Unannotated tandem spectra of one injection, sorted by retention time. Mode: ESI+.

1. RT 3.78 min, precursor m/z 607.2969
603.204 / 36 | 581.312 / 20 | 555.314 / 54 | 506.161 / 26 | 481.284 / 18 | 456.141 / 19 | 391.234 / 28 | 353.146 / 29 | 340.167 / 31 | 325.179 / 23 | 303.082 / 19 | 301.151 / 23 | 292.165 / 50 | 292.126 / 19 | 263.134 / 99 | 248.120 / 27 | 244.128 / 36 | 243.133 / 100 | 227.110 / 23 | 215.137 / 23 | 201.121 / 20 | 201.080 / 22 | 197.126 / 21 | 187.137 / 23 | 148.058 / 27 | 147.078 / 20 | 136.072 / 26 | 129.101 / 30

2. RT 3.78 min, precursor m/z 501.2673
437.200 / 6 | 421.173 / 11 | 367.237 / 5 | 326.169 / 7 | 292.127 / 33 | 280.166 / 7 | 275.102 / 7 | 273.155 / 9 | 272.160 / 43 | 268.162 / 6 | 259.110 / 6 | 258.109 / 11 | 231.096 / 5 | 230.111 / 5 | 226.157 / 5 | 216.138 / 12 | 215.137 / 100 | 213.083 / 7 | 197.127 / 29 | 185.161 / 8 | 181.096 / 20 | 173.127 / 6 | 169.131 / 21 | 156.077 / 6 | 155.080 / 42 | 136.074 / 27 | 127.087 / 14 | 86.099 / 8

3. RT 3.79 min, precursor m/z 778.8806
776.438 / 6 | 775.341 / 7 | 648.344 / 8 | 599.261 / 7 | 547.243 / 7 | 528.238 / 6 | 519.290 / 7 | 486.298 / 6 | 471.213 / 8 | 459.217 / 6 | 432.217 / 6 | 391.202 / 11 | 365.160 / 7 | 355.227 / 6 | 318.156 / 6 | 280.140 / 7 | 263.130 / 8 | 244.125 / 100 | 244.092 / 17 | 243.105 / 6 | 230.117 / 7 | 229.155 / 6 | 216.097 / 12 | 215.144 / 8 | 204.082 / 8 | 201.120 / 6 | 148.084 / 8 | 129.065 / 8

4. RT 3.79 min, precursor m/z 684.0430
530.733 / 3 | 488.252 / 3 | 415.210 / 3 | 358.196 / 3 | 341.182 / 4 | 328.210 / 4 | 327.212 / 5 | 322.172 / 3 | 318.161 / 7 | 263.135 / 4 | 245.124 / 4 | 229.159 / 4 | 218.119 / 12 | 217.114 / 100 | 216.096 / 3 | 215.133 / 4 | 213.155 / 14 | 211.141 / 3 | 205.123 / 4 | 203.132 / 3 | 199.182 / 3 | 199.106 / 6 | 185.164 / 17 | 176.113 / 4 | 175.085 / 4 | 159.096 / 3 | 132.098 / 4 | 129.103 / 4

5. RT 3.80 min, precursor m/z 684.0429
626.312 / 2 | 527.282 / 3 | 369.178 / 2 | 327.201 / 11 | 323.165 / 3 | 318.165 / 14 | 300.154 / 4 | 294.184 / 2 | 284.194 / 3 | 267.111 / 2 | 263.138 / 5 | 245.130 / 2 | 244.126 / 4 | 230.121 / 3 | 229.153 / 4 | 218.119 / 16 | 217.117 / 100 | 214.162 / 3 | 213.156 / 18 | 211.140 / 3 | 205.118 / 2 | 199.104 / 7 | 185.162 / 18 | 183.148 / 4 | 159.090 / 2 | 130.046 / 3 | 121.086 / 2 | 86.103 / 2

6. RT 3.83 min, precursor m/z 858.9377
858.936 / 62 | 856.373 / 4 | 855.422 / 4 | 802.876 / 4 | 747.312 / 6 | 746.321 / 17 | 714.389 / 4 | 649.247 / 8 | 648.260 / 18 | 647.251 / 100 | 616.339 / 5 | 550.185 / 6 | 491.285 / 4 | 475.226 / 4 | 435.175 / 8 | 391.234 / 8 | 373.223 / 6 | 348.142 / 6 | 341.175 / 10 | 311.174 / 3 | 300.128 / 5 | 293.163 / 4 | 292.169 / 14 | 282.172 / 4 | 278.107 / 5 | 277.104 / 19 | 259.087 / 14 | 129.069 / 4

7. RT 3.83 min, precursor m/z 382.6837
356.122 / 6 | 332.128 / 6 | 306.106 / 6 | 268.135 / 4 | 245.092 / 5 | 239.156 / 5 | 231.083 / 4 | 217.131 / 4 | 215.096 / 4 | 205.096 / 4 | 203.104 / 6 | 196.113 / 4 | 189.071 / 8 | 188.070 / 100 | 185.089 / 6 | 183.146 / 19 | 182.096 / 5 | 181.098 / 4 | 170.061 / 5 | 169.078 / 5 | 159.066 / 4 | 154.050 / 5 | 150.057 / 4 | 147.066 / 7 | 146.059 / 34 | 132.080 / 12 | 130.083 / 4 | 85.078 / 5

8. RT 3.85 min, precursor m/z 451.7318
448.209 / 8 | 447.184 / 10 | 441.223 / 7 | 436.237 / 11 | 435.221 / 19 | 414.217 / 8 | 397.129 / 8 | 363.694 / 8 | 350.133 / 58 | 332.121 / 27 | 309.142 / 18 | 288.151 / 16 | 264.139 / 7 | 254.146 / 8 | 235.108 / 9 | 230.160 / 23 | 229.151 / 100 | 212.102 / 28 | 207.110 / 8 | 197.122 / 9 | 167.151 / 12 | 167.079 / 18 | 162.090 / 20 | 157.093 / 9 | 137.065 / 7 | 129.101 / 7 | 121.082 / 10 | 120.079 / 61

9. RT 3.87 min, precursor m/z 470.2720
467.261 / 4 | 450.248 / 3 | 430.261 / 3 | 413.231 / 3 | 410.251 / 11 | 404.736 / 3 | 393.222 / 3 | 353.220 / 2 | 348.204 / 2 | 324.184 / 3 | 320.206 / 2 | 302.143 / 2 | 295.134 / 2 | 254.141 / 3 | 230.157 / 18 | 229.152 / 100 | 229.118 / 4 | 228.126 / 2 | 226.118 / 2 | 202.126 / 3 | 201.117 / 2 | 200.136 / 2 | 183.148 / 5 | 183.112 / 4 | 155.083 / 10 | 127.085 / 6 | 120.079 / 5 | 86.095 / 4

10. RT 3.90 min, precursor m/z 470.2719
470.278 / 5 | 467.264 / 5 | 427.269 / 3 | 410.249 / 5 | 393.224 / 9 | 390.734 / 4 | 342.714 / 3 | 342.197 / 8 | 336.216 / 3 | 328.208 / 4 | 324.199 / 4 | 313.112 / 3 | 254.146 / 11 | 244.090 / 4 | 230.155 / 14 | 229.153 / 100 | 229.115 / 8 | 228.134 / 5 | 201.122 / 9 | 199.174 / 5 | 183.144 / 4 | 183.112 / 7 | 169.133 / 4 | 156.100 / 4 | 155.080 / 4 | 132.103 / 3 | 132.077 / 5 | 130.051 / 4

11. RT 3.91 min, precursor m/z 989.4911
989.490 / 35 | 986.542 / 2 | 972.499 / 3 | 957.786 / 2 | 933.323 / 2 | 762.356 / 3 | 761.349 / 8 | 755.385 / 2 | 647.305 / 4 | 630.349 / 2 | 554.338 / 2 | 551.243 / 5 | 550.248 / 9 | 532.235 / 2 | 522.256 / 4 | 443.251 / 2 | 442.259 / 4 | 441.249 / 31 | 440.248 / 100 | 438.193 / 3 | 437.163 / 4 | 423.231 / 3 | 343.196 / 3 | 325.179 / 2 | 229.153 / 26 | 213.103 / 2 | 212.101 / 12 | 187.101 / 2

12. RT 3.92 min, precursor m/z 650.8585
650.861 / 2 | 582.320 / 1 | 581.336 / 2 | 536.319 / 2 | 486.277 / 2 | 391.239 / 4 | 356.214 / 1 | 339.200 / 2 | 331.166 / 2 | 330.163 / 3 | 327.130 / 3 | 292.160 / 5 | 263.139 / 3 | 256.152 / 2 | 248.150 / 1 | 247.139 / 1 | 244.128 / 1 | 232.099 / 8 | 231.095 / 100 | 230.111 / 33 | 229.154 / 21 | 224.141 / 1 | 213.085 / 1 | 188.144 / 1 | 166.089 / 1 | 162.059 / 1 | 157.128 / 1 | 86.095 / 2

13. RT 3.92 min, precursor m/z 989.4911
989.495 / 30 | 974.477 / 1 | 973.476 / 2 | 972.472 / 2 | 971.488 / 1 | 762.361 / 3 | 761.345 / 6 | 744.337 / 2 | 647.304 / 1 | 553.329 / 2 | 551.252 / 2 | 550.250 / 10 | 533.247 / 2 | 532.232 / 2 | 523.247 / 2 | 522.246 / 2 | 442.244 / 2 | 441.251 / 26 | 440.247 / 100 | 437.167 / 5 | 423.220 / 3 | 343.194 / 2 | 235.105 / 2 | 230.155 / 3 | 229.153 / 22 | 213.104 / 2 | 212.102 / 11 | 195.078 / 1

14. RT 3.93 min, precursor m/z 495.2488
440.246 / 8 | 437.164 / 18 | 420.157 / 5 | 419.152 / 9 | 377.216 / 5 | 351.142 / 4 | 322.141 / 6 | 309.148 / 10 | 235.106 / 32 | 230.154 / 19 | 229.151 / 93 | 213.105 / 4 | 212.101 / 27 | 208.112 / 17 | 207.111 / 100 | 201.113 / 4 | 195.081 / 4 | 184.107 / 7 | 183.149 / 7 | 167.083 / 8 | 162.089 / 6 | 130.060 / 4 | 129.098 / 6 | 121.078 / 5 | 120.081 / 17 | 110.070 / 4 | 87.053 / 8 | 86.095 / 4

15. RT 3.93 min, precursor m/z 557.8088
535.245 / 4 | 534.252 / 7 | 451.235 / 5 | 423.292 / 4 | 421.170 / 6 | 416.218 / 5 | 415.219 / 7 | 405.208 / 16 | 385.242 / 12 | 367.229 / 7 | 310.205 / 4 | 292.127 / 5 | 284.120 / 13 | 272.157 / 65 | 258.107 / 5 | 249.156 / 13 | 243.128 / 6 | 226.149 / 7 | 216.141 / 17 | 215.136 / 100 | 197.125 / 13 | 169.129 / 8 | 156.086 / 5 | 155.079 / 27 | 136.072 / 13 | 127.084 / 11 | 120.076 / 4 | 101.068 / 5

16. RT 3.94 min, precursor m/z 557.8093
535.259 / 5 | 534.254 / 9 | 454.225 / 7 | 437.207 / 7 | 415.211 / 7 | 406.201 / 6 | 405.209 / 17 | 385.237 / 10 | 367.229 / 5 | 360.181 / 6 | 310.209 / 10 | 293.137 / 6 | 284.120 / 8 | 278.155 / 5 | 277.153 / 10 | 273.159 / 11 | 272.156 / 57 | 258.108 / 13 | 249.159 / 12 | 243.131 / 15 | 230.107 / 7 | 216.135 / 9 | 215.137 / 100 | 197.126 / 11 | 169.131 / 11 | 155.079 / 42 | 136.074 / 10 | 127.089 / 8

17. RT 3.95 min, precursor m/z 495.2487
464.220 / 6 | 440.241 / 7 | 437.166 / 7 | 419.162 / 10 | 357.143 / 5 | 351.133 / 5 | 316.148 / 5 | 309.144 / 7 | 303.174 / 5 | 288.157 / 6 | 236.114 / 5 | 235.105 / 28 | 231.120 / 5 | 229.152 / 100 | 229.122 / 6 | 217.088 / 5 | 215.135 / 6 | 212.099 / 20 | 208.114 / 11 | 207.111 / 85 | 203.063 / 6 | 195.072 / 8 | 184.105 / 5 | 175.082 / 5 | 167.079 / 8 | 162.091 / 10 | 120.082 / 16 | 116.072 / 10

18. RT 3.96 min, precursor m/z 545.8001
461.249 / 8 | 460.745 / 27 | 450.272 / 13 | 391.244 / 9 | 374.165 / 9 | 351.204 / 11 | 327.156 / 5 | 326.164 / 10 | 292.167 / 8 | 246.133 / 9 | 245.126 / 40 | 243.126 / 7 | 231.170 / 14 | 229.154 / 6 | 227.106 / 12 | 226.119 / 14 | 218.131 / 10 | 217.133 / 100 | 204.135 / 11 | 199.112 / 6 | 186.126 / 8 | 171.111 / 16 | 169.094 / 5 | 143.116 / 36 | 136.075 / 7 | 120.077 / 19 | 118.087 / 7 | 115.087 / 5

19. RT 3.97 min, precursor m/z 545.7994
473.232 / 8 | 468.244 / 10 | 461.243 / 7 | 460.745 / 14 | 450.274 / 9 | 392.232 / 7 | 391.232 / 12 | 351.201 / 19 | 339.198 / 7 | 326.169 / 17 | 256.161 / 9 | 245.125 / 66 | 244.125 / 7 | 231.165 / 8 | 229.151 / 9 | 227.102 / 18 | 226.118 / 12 | 218.136 / 12 | 217.131 / 100 | 204.130 / 13 | 199.105 / 7 | 171.110 / 23 | 169.098 / 9 | 143.116 / 26 | 129.099 / 7 | 120.077 / 10 | 118.088 / 8 | 86.095 / 17

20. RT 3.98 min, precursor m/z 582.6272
538.273 / 8 | 526.243 / 9 | 393.184 / 7 | 337.109 / 9 | 327.170 / 9 | 326.171 / 10 | 324.154 / 7 | 302.128 / 8 | 283.138 / 7 | 269.091 / 8 | 264.139 / 24 | 263.136 / 100 | 244.129 / 43 | 243.131 / 9 | 230.104 / 22 | 229.154 / 31 | 227.092 / 7 | 218.139 / 8 | 217.137 / 8 | 199.108 / 8 | 197.125 / 13 | 185.165 / 29 | 169.133 / 10 | 157.130 / 12 | 147.077 / 12 | 136.073 / 11 | 129.099 / 12 | 120.073 / 12

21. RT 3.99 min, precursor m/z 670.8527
669.321 / 6 | 668.318 / 7 | 635.337 / 7 | 634.330 / 21 | 521.264 / 4 | 464.256 / 6 | 463.259 / 10 | 435.252 / 8 | 359.202 / 22 | 358.196 / 100 | 311.140 / 4 | 301.191 / 13 | 300.192 / 56 | 283.147 / 10 | 263.141 / 7 | 261.140 / 4 | 255.167 / 5 | 245.123 / 6 | 243.132 / 4 | 235.142 / 6 | 228.099 / 4 | 227.101 / 21 | 202.124 / 4 | 201.121 / 47 | 199.105 / 5 | 173.126 / 7 | 136.074 / 9 | 120.080 / 3

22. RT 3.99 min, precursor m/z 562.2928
562.294 / 5 | 536.284 / 8 | 511.225 / 4 | 431.224 / 5 | 414.187 / 4 | 392.183 / 7 | 341.174 / 9 | 326.171 / 8 | 284.170 / 4 | 273.179 / 4 | 266.110 / 8 | 265.144 / 7 | 264.137 / 7 | 263.136 / 100 | 245.126 / 6 | 244.128 / 4 | 235.101 / 4 | 230.105 / 5 | 229.146 / 6 | 226.153 / 5 | 217.132 / 18 | 215.130 / 6 | 209.090 / 5 | 195.072 / 5 | 185.126 / 4 | 166.086 / 17 | 159.090 / 4 | 103.048 / 4

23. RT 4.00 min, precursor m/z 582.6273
566.317 / 5 | 542.283 / 5 | 526.235 / 5 | 395.203 / 10 | 389.217 / 5 | 377.186 / 9 | 372.165 / 6 | 308.162 / 6 | 300.153 / 6 | 264.140 / 14 | 263.138 / 100 | 258.110 / 5 | 245.142 / 5 | 245.117 / 8 | 244.126 / 17 | 243.135 / 5 | 229.156 / 14 | 227.105 / 5 | 226.153 / 13 | 187.111 / 5 | 185.166 / 7 | 158.132 / 6 | 157.132 / 16 | 147.076 / 5 | 136.075 / 8 | 133.109 / 5 | 120.078 / 20 | 110.067 / 12

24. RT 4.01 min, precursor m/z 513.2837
486.264 / 3 | 473.302 / 2 | 472.285 / 9 | 456.264 / 3 | 455.258 / 12 | 453.215 / 3 | 427.280 / 6 | 425.207 / 3 | 358.211 / 4 | 342.179 / 17 | 306.148 / 2 | 247.121 / 3 | 246.114 / 13 | 245.112 / 100 | 227.100 / 5 | 217.135 / 6 | 209.086 / 5 | 200.146 / 2 | 199.141 / 16 | 197.123 / 2 | 181.096 / 3 | 172.150 / 5 | 171.148 / 19 | 167.117 / 4 | 148.058 / 6 | 126.054 / 2 | 120.079 / 5 | 101.068 / 3

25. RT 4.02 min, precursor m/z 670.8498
635.336 / 12 | 634.321 / 14 | 521.274 / 7 | 464.252 / 12 | 463.254 / 13 | 359.201 / 15 | 358.193 / 96 | 312.144 / 9 | 301.198 / 26 | 300.187 / 100 | 286.145 / 8 | 263.135 / 13 | 245.125 / 12 | 244.126 / 12 | 243.131 / 12 | 229.152 / 8 | 227.098 / 26 | 215.136 / 9 | 203.139 / 8 | 202.126 / 12 | 201.121 / 54 | 199.102 / 8 | 187.106 / 8 | 173.127 / 32 | 136.073 / 14 | 120.079 / 9 | 115.058 / 8 | 86.096 / 8

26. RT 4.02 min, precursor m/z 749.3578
746.345 / 3 | 714.376 / 3 | 589.307 / 4 | 588.303 / 3 | 521.205 / 6 | 475.204 / 4 | 392.175 / 10 | 374.169 / 3 | 326.170 / 3 | 318.191 / 3 | 312.190 / 4 | 278.092 / 5 | 277.083 / 34 | 264.137 / 17 | 263.137 / 100 | 260.073 / 2 | 259.075 / 7 | 244.122 / 4 | 229.153 / 3 | 228.127 / 3 | 218.135 / 2 | 214.124 / 3 | 213.124 / 9 | 196.057 / 11 | 185.089 / 4 | 167.078 / 4 | 120.085 / 3 | 102.051 / 3

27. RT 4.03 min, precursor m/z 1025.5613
1025.572 / 100 | 1022.710 / 6 | 1022.120 / 9 | 829.427 / 11 | 828.473 / 15 | 828.419 / 25 | 827.426 / 72 | 783.465 / 7 | 782.463 / 24 | 781.461 / 47 | 675.242 / 5 | 653.399 / 11 | 629.253 / 7 | 587.682 / 5 | 584.330 / 10 | 583.318 / 19 | 548.080 / 5 | 527.278 / 6 | 455.264 / 7 | 446.273 / 6 | 374.183 / 5 | 373.175 / 15 | 355.163 / 6 | 342.183 / 11 | 245.114 / 11 | 230.157 / 5 | 195.114 / 6 | 104.074 / 5

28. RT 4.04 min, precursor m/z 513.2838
486.271 / 4 | 473.287 / 3 | 472.289 / 6 | 456.273 / 4 | 455.264 / 16 | 427.269 / 4 | 425.221 / 2 | 375.234 / 2 | 358.212 / 4 | 355.156 / 3 | 343.181 / 2 | 342.179 / 17 | 306.144 / 2 | 247.117 / 4 | 246.114 / 9 | 245.111 / 100 | 227.102 / 5 | 217.128 / 4 | 209.092 / 3 | 200.149 / 3 | 199.141 / 12 | 199.107 / 3 | 172.152 / 2 | 171.147 / 22 | 126.054 / 3 | 120.079 / 6 | 101.070 / 2 | 84.042 / 2

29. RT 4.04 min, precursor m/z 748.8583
748.852 / 3 | 633.341 / 2 | 617.799 / 2 | 589.294 / 2 | 588.314 / 2 | 522.200 / 3 | 521.203 / 4 | 493.204 / 2 | 393.186 / 2 | 392.184 / 10 | 374.166 / 4 | 279.084 / 2 | 278.084 / 3 | 277.082 / 25 | 265.137 / 3 | 264.140 / 19 | 263.137 / 100 | 260.062 / 2 | 259.074 / 6 | 245.127 / 4 | 229.152 / 3 | 226.156 / 2 | 217.132 / 3 | 215.137 / 2 | 213.120 / 6 | 213.083 / 7 | 196.059 / 7 | 185.090 / 5

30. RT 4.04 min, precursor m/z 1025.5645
1025.560 / 100 | 993.222 / 4 | 882.333 / 3 | 860.414 / 3 | 829.427 / 3 | 828.440 / 21 | 827.428 / 74 | 783.456 / 5 | 782.465 / 24 | 781.454 / 34 | 654.394 / 3 | 653.384 / 6 | 585.347 / 3 | 583.326 / 17 | 455.262 / 7 | 450.225 / 4 | 440.241 / 3 | 373.171 / 9 | 342.179 / 9 | 296.191 / 3 | 260.128 / 3 | 230.120 / 3 | 217.079 / 4 | 213.120 / 3 | 199.142 / 9 | 186.068 / 3 | 165.016 / 3 | 120.078 / 5

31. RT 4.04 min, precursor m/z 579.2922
534.216 / 8 | 481.229 / 7 | 475.261 / 8 | 444.689 / 6 | 442.180 / 8 | 440.240 / 7 | 387.177 / 7 | 343.193 / 7 | 327.156 / 6 | 326.164 / 7 | 279.133 / 10 | 264.142 / 9 | 263.137 / 27 | 247.142 / 6 | 245.107 / 11 | 244.133 / 12 | 230.157 / 13 | 229.151 / 100 | 212.103 / 36 | 209.088 / 10 | 205.093 / 9 | 185.123 / 11 | 183.150 / 10 | 169.092 / 8 | 167.076 / 9 | 157.131 / 8 | 141.100 / 6 | 136.075 / 11

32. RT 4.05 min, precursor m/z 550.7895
464.284 / 4 | 399.194 / 6 | 366.207 / 4 | 365.216 / 23 | 338.226 / 4 | 337.221 / 28 | 288.205 / 3 | 264.118 / 3 | 263.139 / 8 | 262.159 / 3 | 252.132 / 12 | 245.123 / 10 | 236.140 / 3 | 235.143 / 17 | 233.124 / 4 | 232.113 / 5 | 231.110 / 12 | 230.110 / 100 | 229.151 / 5 | 214.087 / 3 | 213.121 / 5 | 213.087 / 11 | 211.095 / 4 | 205.111 / 3 | 187.109 / 3 | 173.124 / 4 | 136.076 / 10 | 120.082 / 4

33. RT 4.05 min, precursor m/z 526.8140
494.236 / 6 | 466.229 / 3 | 461.761 / 2 | 461.263 / 3 | 442.773 / 4 | 442.264 / 2 | 441.770 / 4 | 425.204 / 5 | 418.243 / 2 | 376.215 / 3 | 367.233 / 3 | 311.187 / 2 | 253.135 / 3 | 245.121 / 3 | 230.156 / 14 | 229.153 / 100 | 215.102 / 3 | 188.108 / 4 | 187.106 / 33 | 183.144 / 4 | 171.148 / 11 | 171.113 / 2 | 169.094 / 2 | 155.079 / 5 | 143.114 / 2 | 120.080 / 5 | 110.068 / 3 | 86.093 / 4

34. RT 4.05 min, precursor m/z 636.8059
553.321 / 3 | 535.762 / 3 | 535.214 / 4 | 534.208 / 6 | 516.201 / 3 | 501.214 / 3 | 500.212 / 3 | 490.217 / 4 | 441.247 / 7 | 440.244 / 24 | 423.213 / 4 | 395.224 / 3 | 353.136 / 3 | 343.194 / 4 | 332.152 / 3 | 309.139 / 3 | 284.122 / 6 | 263.131 / 3 | 245.152 / 2 | 230.154 / 15 | 229.151 / 100 | 217.130 / 3 | 212.098 / 23 | 187.068 / 7 | 185.086 / 3 | 183.145 / 3 | 159.089 / 4 | 132.102 / 2

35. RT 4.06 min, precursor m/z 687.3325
647.303 / 3 | 619.271 / 5 | 601.259 / 4 | 553.334 / 3 | 535.230 / 2 | 534.215 / 3 | 527.242 / 2 | 516.205 / 2 | 442.254 / 2 | 441.248 / 11 | 440.248 / 35 | 423.229 / 3 | 385.167 / 2 | 343.196 / 4 | 326.169 / 3 | 325.184 / 2 | 309.148 / 2 | 288.117 / 9 | 263.134 / 2 | 244.126 / 2 | 230.155 / 12 | 229.152 / 100 | 218.085 / 3 | 217.080 / 16 | 213.122 / 7 | 212.101 / 9 | 201.120 / 2 | 183.145 / 3

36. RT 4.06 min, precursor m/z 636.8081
535.223 / 2 | 534.214 / 9 | 527.244 / 2 | 518.222 / 3 | 516.210 / 3 | 500.212 / 5 | 498.200 / 2 | 441.244 / 5 | 440.251 / 30 | 423.222 / 3 | 395.219 / 3 | 371.151 / 3 | 343.201 / 4 | 325.183 / 2 | 286.155 / 2 | 284.126 / 3 | 263.133 / 3 | 245.148 / 2 | 230.155 / 9 | 229.153 / 100 | 213.103 / 3 | 212.102 / 17 | 211.146 / 2 | 187.069 / 6 | 184.107 / 3 | 183.146 / 3 | 167.082 / 5 | 159.072 / 6

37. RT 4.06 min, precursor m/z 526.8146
526.812 / 3 | 524.333 / 2 | 523.324 / 2 | 494.234 / 3 | 478.266 / 1 | 442.258 / 3 | 441.761 / 6 | 425.208 / 3 | 410.250 / 2 | 398.736 / 2 | 376.218 / 2 | 339.231 / 2 | 268.164 / 3 | 245.127 / 2 | 230.157 / 15 | 229.152 / 100 | 223.150 / 2 | 215.098 / 4 | 211.142 / 2 | 199.139 / 3 | 187.105 / 22 | 171.147 / 3 | 171.110 / 4 | 169.133 / 2 | 143.118 / 2 | 142.084 / 3 | 127.083 / 2 | 86.095 / 2

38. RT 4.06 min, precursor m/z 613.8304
521.292 / 9 | 520.287 / 35 | 513.773 / 7 | 463.259 / 13 | 428.210 / 5 | 366.216 / 6 | 365.219 / 9 | 337.219 / 5 | 301.184 / 8 | 300.190 / 100 | 263.140 / 23 | 256.174 / 6 | 255.166 / 9 | 244.127 / 5 | 235.143 / 10 | 229.154 / 10 | 228.109 / 5 | 217.129 / 11 | 212.141 / 9 | 203.126 / 6 | 202.126 / 7 | 201.122 / 78 | 185.160 / 5 | 173.127 / 44 | 156.074 / 11 | 147.074 / 5 | 136.074 / 13 | 120.072 / 5

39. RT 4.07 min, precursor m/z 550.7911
489.259 / 3 | 464.284 / 3 | 366.213 / 7 | 365.215 / 23 | 360.192 / 6 | 359.201 / 4 | 338.219 / 9 | 337.221 / 17 | 302.161 / 3 | 283.147 / 4 | 263.138 / 11 | 261.115 / 4 | 245.128 / 13 | 236.143 / 4 | 235.144 / 17 | 231.113 / 12 | 230.110 / 100 | 217.129 / 4 | 215.137 / 5 | 213.145 / 4 | 213.080 / 4 | 212.099 / 6 | 183.146 / 6 | 136.074 / 17 | 133.058 / 6 | 132.101 / 3 | 116.071 / 6 | 86.095 / 5

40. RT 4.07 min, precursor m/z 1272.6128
1272.607 / 100 | 1269.540 / 10 | 1266.635 / 5 | 1256.947 / 6 | 1132.498 / 7 | 1089.518 / 5 | 1085.968 / 5 | 1063.854 / 5 | 923.420 / 5 | 834.369 / 9 | 833.360 / 29 | 441.255 / 19 | 440.249 / 84 | 284.121 / 5 | 212.100 / 6 | 203.132 / 8 | 120.082 / 5

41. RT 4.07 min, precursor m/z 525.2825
523.338 / 3 | 495.341 / 1 | 494.238 / 2 | 470.266 / 1 | 461.267 / 2 | 442.266 / 2 | 441.760 / 4 | 410.246 / 2 | 398.743 / 1 | 391.225 / 1 | 376.220 / 3 | 353.223 / 1 | 339.235 / 2 | 251.147 / 2 | 245.108 / 2 | 230.155 / 13 | 229.152 / 100 | 217.132 / 2 | 215.102 / 3 | 199.145 / 2 | 187.106 / 14 | 183.147 / 3 | 171.146 / 2 | 171.113 / 6 | 155.081 / 2 | 143.116 / 2 | 127.085 / 1 | 86.094 / 3

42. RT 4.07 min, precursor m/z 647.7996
556.255 / 7 | 555.264 / 8 | 535.211 / 6 | 534.239 / 5 | 501.212 / 6 | 500.214 / 6 | 462.217 / 5 | 442.233 / 5 | 441.253 / 6 | 440.239 / 10 | 379.201 / 4 | 365.185 / 4 | 324.185 / 5 | 321.140 / 5 | 314.151 / 5 | 265.116 / 4 | 233.150 / 6 | 230.159 / 16 | 229.152 / 100 | 217.135 / 5 | 213.112 / 5 | 212.102 / 11 | 199.067 / 5 | 187.069 / 19 | 185.092 / 11 | 182.088 / 5 | 159.075 / 9 | 86.099 / 5

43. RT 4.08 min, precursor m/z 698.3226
695.335 / 4 | 689.796 / 4 | 647.299 / 5 | 637.969 / 5 | 619.255 / 5 | 601.268 / 6 | 554.757 / 5 | 463.215 / 4 | 462.232 / 6 | 441.247 / 8 | 440.246 / 30 | 309.159 / 6 | 288.112 / 11 | 263.135 / 5 | 258.149 / 4 | 256.126 / 5 | 245.123 / 4 | 244.122 / 7 | 235.138 / 4 | 230.154 / 21 | 229.153 / 100 | 228.144 / 4 | 217.135 / 5 | 217.080 / 23 | 212.101 / 11 | 189.084 / 4 | 167.082 / 7 | 86.100 / 5

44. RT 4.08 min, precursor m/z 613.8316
609.329 / 7 | 521.277 / 7 | 520.285 / 75 | 508.294 / 8 | 428.208 / 9 | 399.194 / 8 | 366.214 / 15 | 365.217 / 12 | 329.185 / 10 | 326.174 / 7 | 303.147 / 7 | 300.191 / 100 | 276.149 / 8 | 263.138 / 25 | 255.163 / 7 | 245.123 / 13 | 235.141 / 20 | 233.122 / 8 | 229.151 / 7 | 217.133 / 15 | 214.148 / 7 | 201.120 / 64 | 191.079 / 7 | 181.057 / 8 | 173.127 / 49 | 141.003 / 7 | 136.076 / 33 | 129.100 / 7

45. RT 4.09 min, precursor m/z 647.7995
548.267 / 5 | 534.213 / 6 | 500.209 / 6 | 440.245 / 14 | 411.187 / 5 | 341.155 / 6 | 339.141 / 7 | 284.124 / 7 | 263.137 / 24 | 231.160 / 5 | 231.110 / 4 | 230.156 / 19 | 229.154 / 100 | 225.122 / 5 | 217.077 / 6 | 215.138 / 6 | 212.103 / 7 | 211.147 / 5 | 199.144 / 5 | 197.125 / 6 | 195.113 / 6 | 171.146 / 5 | 167.081 / 5 | 166.048 / 10 | 159.077 / 9 | 155.119 / 5 | 141.063 / 5 | 120.083 / 9

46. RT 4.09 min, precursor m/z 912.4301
756.392 / 4 | 755.439 / 4 | 755.385 / 8 | 738.968 / 4 | 738.321 / 14 | 737.312 / 34 | 720.304 / 4 | 719.304 / 9 | 667.266 / 5 | 666.271 / 6 | 648.271 / 4 | 552.245 / 4 | 551.234 / 5 | 534.213 / 4 | 527.288 / 4 | 450.201 / 9 | 442.258 / 4 | 441.255 / 22 | 440.251 / 56 | 394.235 / 4 | 343.205 / 3 | 329.185 / 5 | 287.136 / 5 | 230.159 / 8 | 229.153 / 100 | 212.104 / 7 | 205.114 / 4 | 148.058 / 4

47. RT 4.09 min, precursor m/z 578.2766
540.250 / 4 | 539.255 / 8 | 506.270 / 3 | 506.213 / 4 | 505.232 / 3 | 504.212 / 5 | 476.222 / 3 | 399.167 / 3 | 358.167 / 4 | 357.148 / 7 | 356.145 / 3 | 343.174 / 3 | 340.130 / 4 | 326.169 / 3 | 280.134 / 15 | 279.133 / 100 | 261.122 / 5 | 244.088 / 5 | 233.129 / 5 | 229.154 / 13 | 215.145 / 3 | 214.075 / 3 | 213.156 / 6 | 213.122 / 3 | 201.106 / 3 | 185.160 / 9 | 136.070 / 4 | 120.079 / 3

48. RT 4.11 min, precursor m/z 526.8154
526.817 / 4 | 523.334 / 3 | 495.222 / 1 | 442.772 / 1 | 442.263 / 1 | 441.763 / 7 | 412.747 / 1 | 410.249 / 1 | 398.744 / 2 | 376.218 / 1 | 366.175 / 1 | 339.236 / 1 | 268.163 / 2 | 231.160 / 2 | 230.155 / 13 | 229.152 / 100 | 215.104 / 1 | 187.106 / 9 | 183.146 / 4 | 171.110 / 5 | 169.130 / 2 | 143.114 / 2 | 86.095 / 4

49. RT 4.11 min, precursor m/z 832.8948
832.890 / 3 | 826.456 / 2 | 756.397 / 2 | 755.403 / 7 | 669.349 / 3 | 648.303 / 3 | 647.303 / 2 | 580.245 / 4 | 579.244 / 20 | 534.213 / 3 | 508.194 / 2 | 491.182 / 3 | 442.249 / 4 | 441.252 / 24 | 440.250 / 80 | 423.216 / 2 | 358.190 / 3 | 344.204 / 3 | 343.194 / 7 | 341.180 / 3 | 292.124 / 4 | 231.155 / 5 | 230.154 / 7 | 229.153 / 100 | 214.113 / 2 | 213.108 / 2 | 212.100 / 20 | 184.107 / 3

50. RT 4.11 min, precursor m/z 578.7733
504.218 / 12 | 488.193 / 3 | 488.173 / 3 | 470.168 / 3 | 460.164 / 3 | 442.197 / 3 | 430.164 / 3 | 358.157 / 3 | 358.129 / 3 | 357.151 / 6 | 280.134 / 13 | 279.130 / 100 | 270.177 / 3 | 263.139 / 4 | 247.103 / 3 | 246.111 / 4 | 244.127 / 3 | 233.124 / 3 | 230.156 / 7 | 230.082 / 4 | 229.152 / 54 | 227.104 / 4 | 213.155 / 9 | 201.092 / 4 | 186.167 / 4 | 185.163 / 32 | 155.078 / 5 | 136.072 / 8

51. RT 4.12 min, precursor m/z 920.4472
918.480 / 98 | 917.450 / 8 | 915.141 / 15 | 912.922 / 10 | 787.376 / 10 | 755.399 / 15 | 738.326 / 11 | 737.295 / 32 | 720.314 / 10 | 719.304 / 13 | 666.270 / 11 | 641.370 / 21 | 640.358 / 52 | 614.949 / 8 | 553.339 / 8 | 551.235 / 13 | 543.318 / 8 | 524.262 / 8 | 441.249 / 17 | 440.248 / 100 | 251.122 / 8 | 244.128 / 8 | 230.161 / 10 | 229.153 / 64 | 217.113 / 12 | 215.142 / 11 | 212.106 / 9 | 173.091 / 8

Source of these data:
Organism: Mus musculus
MS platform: maXis
Study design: Fecal cultures were incubated with microbially conjugated bile acids (amino acid conjugates of Gly, Ile, Leu, Phe, Tyr) at three concentrations. Blanks, extraction blanks, no-sample wells and unexposed fecal samples serve as controls.
Preparation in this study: Fecal cultures exposed to bile acid conjugates, extracted, and analysed by LC-MS/MS on a Bruker maXis qTOF.
This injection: dose: 5 uM; method: LC-MS maXis; material: fecal culture; treatment: Leu-conjugated bile acid
Title: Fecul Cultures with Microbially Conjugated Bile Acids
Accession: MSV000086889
